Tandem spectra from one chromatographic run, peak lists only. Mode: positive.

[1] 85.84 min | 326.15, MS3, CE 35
# very strong (over 70%)
255.1937
# strong (30 to 70%)
227.2390
# medium (10 to 30%)
237.1186	97.9996	165.1291	213.1239
# weak (up to 10%)
179.0741	150.0045	232.2259	204.2980	161.0977	168.9072	185.1600	177.0283

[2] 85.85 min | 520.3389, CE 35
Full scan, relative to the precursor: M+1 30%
# very strong (over 70%)
502.4845	183.9834

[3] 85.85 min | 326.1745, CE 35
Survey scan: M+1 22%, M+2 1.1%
# very strong (over 70%)
227.1304	255.1463
# strong (30 to 70%)
165.0356
# medium (10 to 30%)
204.1098	97.9793	160.9318	229.1520	237.1144	213.0652
# weak (up to 10%)
197.0665	257.2483	211.1722	164.0851	187.1025

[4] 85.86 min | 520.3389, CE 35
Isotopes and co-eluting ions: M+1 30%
# very strong (over 70%)
502.4155	183.9753	503.4184
# weak (up to 10%)
185.1039

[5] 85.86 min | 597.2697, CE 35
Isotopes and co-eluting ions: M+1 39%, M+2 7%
# very strong (over 70%)
582.3426
# strong (30 to 70%)
579.3312	565.3719
# medium (10 to 30%)
583.3652	580.3593
# weak (up to 10%)
402.2666	537.3856	523.3652	562.3324	568.3136	567.3520	551.3968	547.5175	548.4003

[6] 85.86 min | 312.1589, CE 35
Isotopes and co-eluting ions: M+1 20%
# very strong (over 70%)
227.0851
# weak (up to 10%)
111.9869	164.0579

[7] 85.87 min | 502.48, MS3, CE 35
# very strong (over 70%)
443.3574
# weak (up to 10%)
307.1817	163.1016

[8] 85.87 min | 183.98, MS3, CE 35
# very strong (over 70%)
86.0813
# medium (10 to 30%)
124.9890
# weak (up to 10%)
59.9084	166.3530

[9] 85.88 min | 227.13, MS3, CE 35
# very strong (over 70%)
196.9954
# strong (30 to 70%)
184.9921
# medium (10 to 30%)
169.0342	198.9709
# weak (up to 10%)
212.2524	135.0965	171.2417	186.0301	144.9863	159.0144	195.2510

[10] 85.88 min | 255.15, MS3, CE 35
# very strong (over 70%)
237.1517	227.0732
# strong (30 to 70%)
197.0644
# medium (10 to 30%)
207.1779	225.1491	198.9391
# weak (up to 10%)
213.1697	211.0274	179.0240	226.4657	222.2105	169.0332	133.0813	185.0294

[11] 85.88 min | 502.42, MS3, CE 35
# very strong (over 70%)
443.3026
# strong (30 to 70%)
444.3836
# weak (up to 10%)
263.2443	163.0416

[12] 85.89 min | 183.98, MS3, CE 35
# very strong (over 70%)
85.9007
# strong (30 to 70%)
124.9195
# weak (up to 10%)
166.0429	59.9382

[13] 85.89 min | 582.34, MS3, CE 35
# very strong (over 70%)
567.2947
# medium (10 to 30%)
568.2341	509.4227
# weak (up to 10%)
523.4490	481.3165	510.4744	554.3382	564.0640	553.3969	495.4693

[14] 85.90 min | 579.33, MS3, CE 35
# very strong (over 70%)
537.4354
# strong (30 to 70%)
564.3410
# medium (10 to 30%)
547.2932	551.5230
# weak (up to 10%)
536.8195	397.3475	505.2442	562.5325	548.2044	538.3330	535.9655	492.5516	396.5553	565.2732

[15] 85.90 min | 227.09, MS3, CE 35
# very strong (over 70%)
199.0287
# strong (30 to 70%)
196.9775	168.9835
# weak (up to 10%)
209.0550	140.9995

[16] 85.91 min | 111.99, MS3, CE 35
# very strong (over 70%)
68.8286
# strong (30 to 70%)
83.8362
# medium (10 to 30%)
76.9758

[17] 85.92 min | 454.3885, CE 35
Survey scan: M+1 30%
# very strong (over 70%)
436.1967
# strong (30 to 70%)
313.3047
# medium (10 to 30%)
293.2417	395.1982	311.1532	269.1300	339.3041	297.1751	325.1891
# weak (up to 10%)
255.0610	283.1544	241.1575	209.1181	163.1629

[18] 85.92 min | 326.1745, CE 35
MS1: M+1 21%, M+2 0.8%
# very strong (over 70%)
255.1804	227.0674
# medium (10 to 30%)
165.0348	204.1350
# weak (up to 10%)
229.1788	160.9732	97.9514	213.1375	187.0595	197.1486	237.1620	257.1353	199.0891	239.0867

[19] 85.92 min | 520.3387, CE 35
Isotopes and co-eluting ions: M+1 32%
# very strong (over 70%)
183.9937	502.4117	503.4461
# weak (up to 10%)
185.0439

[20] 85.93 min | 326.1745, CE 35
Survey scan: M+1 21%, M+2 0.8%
# very strong (over 70%)
255.0433	227.1486	229.1469
# medium (10 to 30%)
161.0223	187.0146	237.1493	199.1319
# weak (up to 10%)
130.8855	149.0731	225.0850	134.9184	213.0688	206.1454	197.1007

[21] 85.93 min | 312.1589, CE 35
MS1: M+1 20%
# very strong (over 70%)
227.0297
# weak (up to 10%)
111.9235	164.1096

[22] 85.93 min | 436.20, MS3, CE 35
# very strong (over 70%)
393.2075
# weak (up to 10%)
418.5347	126.1552

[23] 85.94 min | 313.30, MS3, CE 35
# very strong (over 70%)
239.3531	257.1928
# strong (30 to 70%)
201.3688	173.2024	125.1352	150.8430	95.0814	109.0411

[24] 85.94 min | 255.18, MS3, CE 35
# very strong (over 70%)
227.1448
# strong (30 to 70%)
237.0614
# medium (10 to 30%)
225.1612	197.1775	198.9861	206.9924	213.2855
# weak (up to 10%)
222.1465	211.0526	169.1775	149.0432	173.0504	212.0719	187.0580

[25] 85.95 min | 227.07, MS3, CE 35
# very strong (over 70%)
197.0679
# strong (30 to 70%)
185.0529
# medium (10 to 30%)
169.0758	199.0290
# weak (up to 10%)
135.1973	167.0459	159.1671	173.1562	149.1327	179.0684

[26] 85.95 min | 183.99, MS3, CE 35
# very strong (over 70%)
85.9487
# strong (30 to 70%)
124.9340
# weak (up to 10%)
59.9652	166.0711

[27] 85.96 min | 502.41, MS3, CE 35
# very strong (over 70%)
443.2829
# medium (10 to 30%)
444.2417
# weak (up to 10%)
163.1072	181.1271

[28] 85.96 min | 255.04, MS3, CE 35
# very strong (over 70%)
227.1550	237.0350
# strong (30 to 70%)
213.0833
# medium (10 to 30%)
207.1385	197.1254	225.1807	199.0582	211.3538
# weak (up to 10%)
222.1963	149.0602	173.1630	134.9994	179.0456	169.0250

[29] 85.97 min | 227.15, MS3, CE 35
# very strong (over 70%)
197.1079
# medium (10 to 30%)
185.0279	169.0051	199.1083
# weak (up to 10%)
179.0806	135.0497	186.1146	212.0930

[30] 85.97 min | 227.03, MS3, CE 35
# very strong (over 70%)
199.1072
# strong (30 to 70%)
197.0714	169.0695
# weak (up to 10%)
209.0590	140.9994

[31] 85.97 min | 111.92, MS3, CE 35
# very strong (over 70%)
68.9278
# medium (10 to 30%)
83.8406
# weak (up to 10%)
69.9722

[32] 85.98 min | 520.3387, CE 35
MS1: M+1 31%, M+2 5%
# very strong (over 70%)
502.4316
# strong (30 to 70%)
184.0075	503.5370
# weak (up to 10%)
185.0665

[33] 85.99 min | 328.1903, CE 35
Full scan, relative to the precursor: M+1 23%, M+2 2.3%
# very strong (over 70%)
255.0812	227.1719	229.1352
# medium (10 to 30%)
160.9416	187.0550	199.0338	135.0072
# weak (up to 10%)
197.0489	237.1466	148.9686	130.9652	106.9033	213.1599	206.1422

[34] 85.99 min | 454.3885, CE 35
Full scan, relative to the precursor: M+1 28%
# very strong (over 70%)
436.1916
# strong (30 to 70%)
395.2439
# medium (10 to 30%)
283.2531	297.2125	275.3393	311.1396	269.2095	325.2917
# weak (up to 10%)
241.0883	339.2598	255.2204	209.0940	353.2783	149.1347

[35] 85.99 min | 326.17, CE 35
# very strong (over 70%)
255.1043	227.0727
# medium (10 to 30%)
204.1479	165.1233	160.9500
# weak (up to 10%)
213.1608	197.1293	229.2528	97.9166	187.0896	257.0854	237.1771	225.0727	134.9981

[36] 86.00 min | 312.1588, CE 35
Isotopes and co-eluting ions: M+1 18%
# very strong (over 70%)
227.0240
# weak (up to 10%)
112.0005	164.1521

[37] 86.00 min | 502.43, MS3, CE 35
# very strong (over 70%)
443.2915
# strong (30 to 70%)
444.3034
# weak (up to 10%)
307.2365	301.5637

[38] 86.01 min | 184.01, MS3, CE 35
# very strong (over 70%)
85.9396
# strong (30 to 70%)
124.8503
# weak (up to 10%)
165.9602	59.9959

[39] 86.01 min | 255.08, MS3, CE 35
# very strong (over 70%)
227.1528
# strong (30 to 70%)
237.0922
# medium (10 to 30%)
207.1147	213.0610	225.1318	199.0719
# weak (up to 10%)
197.1981	211.2843	222.1701	180.9534	189.1686	169.1765	173.0275	210.6449

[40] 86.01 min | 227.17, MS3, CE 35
# very strong (over 70%)
197.0886
# strong (30 to 70%)
185.0850
# medium (10 to 30%)
169.0156	199.1663	186.0943
# weak (up to 10%)
135.0219	178.9483	161.1013	173.2998	212.0965	198.1833

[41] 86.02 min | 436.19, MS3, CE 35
# very strong (over 70%)
393.0107
# strong (30 to 70%)
418.2660
# weak (up to 10%)
313.6312	393.6665

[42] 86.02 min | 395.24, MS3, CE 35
# very strong (over 70%)
293.3367
# medium (10 to 30%)
170.8107	311.4512	269.0769	137.2095	241.2708	194.8671	163.4249	255.2815
# weak (up to 10%)
339.4208	297.0032	325.4416	283.2005

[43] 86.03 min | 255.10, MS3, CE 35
# very strong (over 70%)
227.1321	237.0944
# strong (30 to 70%)
207.0295	213.1552
# medium (10 to 30%)
197.1803	225.0746	199.0819	169.0712
# weak (up to 10%)
210.9765	212.2583	185.1773	189.1010

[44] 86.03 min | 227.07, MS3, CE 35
# very strong (over 70%)
197.0891
# medium (10 to 30%)
185.0348	169.1320
# weak (up to 10%)
199.0618	135.0010	212.1395	161.0889	185.9350	198.2855	167.1212

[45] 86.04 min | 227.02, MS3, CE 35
# very strong (over 70%)
199.1227
# strong (30 to 70%)
196.9995	169.0413
# weak (up to 10%)
209.0806	141.0158

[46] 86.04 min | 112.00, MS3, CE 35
# very strong (over 70%)
68.9313
# strong (30 to 70%)
84.0788

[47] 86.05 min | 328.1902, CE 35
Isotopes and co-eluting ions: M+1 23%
# very strong (over 70%)
255.0717	227.0560	229.0857
# medium (10 to 30%)
160.9401	187.0012	199.0936
# weak (up to 10%)
131.0020	134.9711	237.1342	225.1465	197.0892	206.1823	149.0246	167.0724

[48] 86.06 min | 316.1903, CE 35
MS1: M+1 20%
# very strong (over 70%)
231.0297
# strong (30 to 70%)
213.0997
# medium (10 to 30%)
134.9190	194.1806
# weak (up to 10%)
201.1428	286.2799	186.9410	189.1674	182.9637

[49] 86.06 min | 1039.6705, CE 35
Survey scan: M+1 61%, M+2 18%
# very strong (over 70%)
520.3341
# strong (30 to 70%)
502.4794
# weak (up to 10%)
703.4637	534.3108	980.3440

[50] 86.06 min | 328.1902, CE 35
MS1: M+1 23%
# very strong (over 70%)
256.1281	228.1043	230.1298
# strong (30 to 70%)
255.0865	229.0908	227.0739
# medium (10 to 30%)
160.9431	186.9605	162.0383	188.1052	130.9326
# weak (up to 10%)
199.0201	197.0765	199.9915

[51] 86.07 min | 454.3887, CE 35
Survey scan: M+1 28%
# very strong (over 70%)
436.3048
# strong (30 to 70%)
313.3616	395.3157
# medium (10 to 30%)
293.3288	297.2631	269.1463	311.2563	283.1416	241.1224	339.1546
# weak (up to 10%)
255.1355	227.1163	325.2066	209.0179

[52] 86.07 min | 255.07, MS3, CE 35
# very strong (over 70%)
227.0877	237.0458
# strong (30 to 70%)
199.0960	207.0764
# medium (10 to 30%)
225.1118	213.2262	197.1297
# weak (up to 10%)
211.1779	168.8769	188.8906

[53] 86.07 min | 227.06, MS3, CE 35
# very strong (over 70%)
197.0851
# strong (30 to 70%)
185.0348
# medium (10 to 30%)
169.0908	199.0663
# weak (up to 10%)
166.9315	105.1338	134.8782	179.1878	212.0928	158.8830	186.0212

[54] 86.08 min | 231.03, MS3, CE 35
# very strong (over 70%)
213.1212
# medium (10 to 30%)
203.0177
# weak (up to 10%)
187.0294	183.0874	201.0633

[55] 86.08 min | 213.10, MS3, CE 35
# very strong (over 70%)
183.1020
# medium (10 to 30%)
155.0390	185.0416

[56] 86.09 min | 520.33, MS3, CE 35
# very strong (over 70%)
502.4024
# strong (30 to 70%)
183.9897

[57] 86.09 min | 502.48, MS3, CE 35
# very strong (over 70%)
443.4129
# weak (up to 10%)
301.3355

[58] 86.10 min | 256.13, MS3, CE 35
# very strong (over 70%)
228.0957
# strong (30 to 70%)
238.0643	208.0548
# medium (10 to 30%)
226.1560	198.0429
# weak (up to 10%)
213.3052	200.0132	214.0990	199.2229	207.1817	223.1762	241.4725	149.1918	153.0752

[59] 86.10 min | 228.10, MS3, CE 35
# very strong (over 70%)
198.0916
# medium (10 to 30%)
185.9141	170.1392	196.9487	199.9899
# weak (up to 10%)
213.1269	135.1388	174.0456	180.1970	198.9943	148.9829	169.1303

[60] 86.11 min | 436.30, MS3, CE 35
# very strong (over 70%)
393.2817
# strong (30 to 70%)
282.3617	418.1069
# weak (up to 10%)
139.4744

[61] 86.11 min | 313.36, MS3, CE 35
# very strong (over 70%)
239.0236
# strong (30 to 70%)
95.0356	257.4931
# medium (10 to 30%)
295.4520	268.1165

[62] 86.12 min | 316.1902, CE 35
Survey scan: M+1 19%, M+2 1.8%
# very strong (over 70%)
231.0171
# strong (30 to 70%)
213.1742
# medium (10 to 30%)
194.1568	135.0137
# weak (up to 10%)
187.0454	286.2295	201.1100	124.0552	183.0921	189.0645	111.9712

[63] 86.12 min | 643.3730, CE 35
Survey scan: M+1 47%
# very strong (over 70%)
316.3087
# medium (10 to 30%)
328.2451
# weak (up to 10%)
315.6993

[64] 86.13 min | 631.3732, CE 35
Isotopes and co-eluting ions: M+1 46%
# very strong (over 70%)
316.2136

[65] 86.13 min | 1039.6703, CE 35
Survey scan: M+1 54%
# very strong (over 70%)
520.4252
# strong (30 to 70%)
502.3551
# medium (10 to 30%)
703.3304
# weak (up to 10%)
534.3088	519.8245	980.4961

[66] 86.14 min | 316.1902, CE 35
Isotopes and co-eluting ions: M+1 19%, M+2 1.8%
# very strong (over 70%)
232.0575
# strong (30 to 70%)
231.1156	214.0389
# medium (10 to 30%)
213.0832	135.0114	195.0787	135.9827	194.0880
# weak (up to 10%)
202.0993	188.0737	201.1241	287.3117	184.1094	187.1434

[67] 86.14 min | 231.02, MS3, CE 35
# very strong (over 70%)
213.1042
# medium (10 to 30%)
187.1621	203.1335
# weak (up to 10%)
183.1293	201.1960	174.9989

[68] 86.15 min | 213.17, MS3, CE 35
# very strong (over 70%)
182.9766
# medium (10 to 30%)
185.0181	155.0314
# weak (up to 10%)
156.8315	165.3397

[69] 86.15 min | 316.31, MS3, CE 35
# very strong (over 70%)
231.1028
# medium (10 to 30%)
213.1163	134.9628	194.2073	201.0801
# weak (up to 10%)
187.0850	189.0567	111.9706	183.1057

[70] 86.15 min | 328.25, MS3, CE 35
# very strong (over 70%)
255.2636	187.0464	227.0284
# strong (30 to 70%)
229.1284	161.0437	211.1624
# medium (10 to 30%)
149.0497	237.2374	135.0338	105.1244	145.0247	175.0208	157.0511	310.1061

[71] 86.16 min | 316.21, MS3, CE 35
# very strong (over 70%)
231.0361
# strong (30 to 70%)
213.1087
# medium (10 to 30%)
134.8801	194.0547	187.0911
# weak (up to 10%)
203.1665	286.2445	201.0463

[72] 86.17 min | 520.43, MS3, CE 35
# very strong (over 70%)
502.4722	184.0552

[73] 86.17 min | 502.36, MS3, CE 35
# very strong (over 70%)
443.2924
# weak (up to 10%)
175.9173

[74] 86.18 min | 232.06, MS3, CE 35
# very strong (over 70%)
214.0712
# medium (10 to 30%)
204.1462	188.0333
# weak (up to 10%)
202.1447	186.9105	184.0075	185.9780	194.7425	173.0690

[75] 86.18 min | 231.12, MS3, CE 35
# very strong (over 70%)
213.1487
# weak (up to 10%)
203.0946	186.9818	183.0609	185.2442

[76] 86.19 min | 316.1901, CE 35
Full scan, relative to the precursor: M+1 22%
# very strong (over 70%)
231.0943
# strong (30 to 70%)
213.1695
# medium (10 to 30%)
134.9819	194.1573	201.1231	187.0809
# weak (up to 10%)
111.9897	182.9977

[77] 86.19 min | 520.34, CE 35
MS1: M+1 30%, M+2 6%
# very strong (over 70%)
502.4230	184.0634

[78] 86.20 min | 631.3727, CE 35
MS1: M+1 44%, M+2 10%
# very strong (over 70%)
316.2167

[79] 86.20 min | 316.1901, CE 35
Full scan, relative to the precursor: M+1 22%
# very strong (over 70%)
232.1457
# strong (30 to 70%)
214.0581	231.0343
# medium (10 to 30%)
135.0284	213.0663	195.1075	194.2239
# weak (up to 10%)
135.9734	202.1378	189.0354	287.3158	188.1232	189.9171	184.1104

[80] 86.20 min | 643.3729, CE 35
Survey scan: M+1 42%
# very strong (over 70%)
316.2175
# weak (up to 10%)
328.2178

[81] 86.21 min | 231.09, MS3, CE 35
# very strong (over 70%)
213.1694
# medium (10 to 30%)
187.0472	201.1067
# weak (up to 10%)
203.0360	183.1179	173.0675

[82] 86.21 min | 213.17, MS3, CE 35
# very strong (over 70%)
182.9976
# medium (10 to 30%)
155.0186
# weak (up to 10%)
184.9895

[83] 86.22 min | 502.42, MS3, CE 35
# very strong (over 70%)
443.3793
# weak (up to 10%)
163.0329

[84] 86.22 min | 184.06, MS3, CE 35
# very strong (over 70%)
86.0096
# strong (30 to 70%)
124.9486
# medium (10 to 30%)
60.0421
# weak (up to 10%)
166.1363	70.9876	128.6934

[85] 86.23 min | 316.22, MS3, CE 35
# very strong (over 70%)
231.0777
# strong (30 to 70%)
213.0791
# medium (10 to 30%)
134.9733	194.1630
# weak (up to 10%)
286.3425	187.0853	201.1145	202.9420	189.1436	112.0537

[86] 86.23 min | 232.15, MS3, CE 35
# very strong (over 70%)
214.1307
# medium (10 to 30%)
188.1824
# weak (up to 10%)
204.1860	202.0788	184.1364

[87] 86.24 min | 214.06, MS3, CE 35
# very strong (over 70%)
184.0583
# strong (30 to 70%)
156.0166
# medium (10 to 30%)
186.1265	182.9957
# weak (up to 10%)
136.0217	135.0760

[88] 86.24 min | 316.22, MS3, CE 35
# very strong (over 70%)
231.1002
# strong (30 to 70%)
135.0385	213.0847
# medium (10 to 30%)
194.1812
# weak (up to 10%)
189.0376	216.8840	185.1348	187.2570	213.7115	183.1926	233.1198

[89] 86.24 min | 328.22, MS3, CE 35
# very strong (over 70%)
255.0981	227.1505
# strong (30 to 70%)
229.1548	225.3711
# medium (10 to 30%)
201.0793	160.9197	167.1861	187.1184	188.0005
# weak (up to 10%)
213.2116	298.3275	197.1326	207.0880	310.2718

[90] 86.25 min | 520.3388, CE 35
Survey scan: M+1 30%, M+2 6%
# very strong (over 70%)
502.4410
# strong (30 to 70%)
184.0719

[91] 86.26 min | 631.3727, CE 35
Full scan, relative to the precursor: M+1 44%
# very strong (over 70%)
316.2173

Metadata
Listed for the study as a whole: food metagenome, blank sample
Acquired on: LTQ-FT (Thermo Fisher Scientific)
Run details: food: Pork sausage Vienna; organism: food metagenome
Data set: Untargeted metabolome analysis of foods using LC-MS (1)
Repository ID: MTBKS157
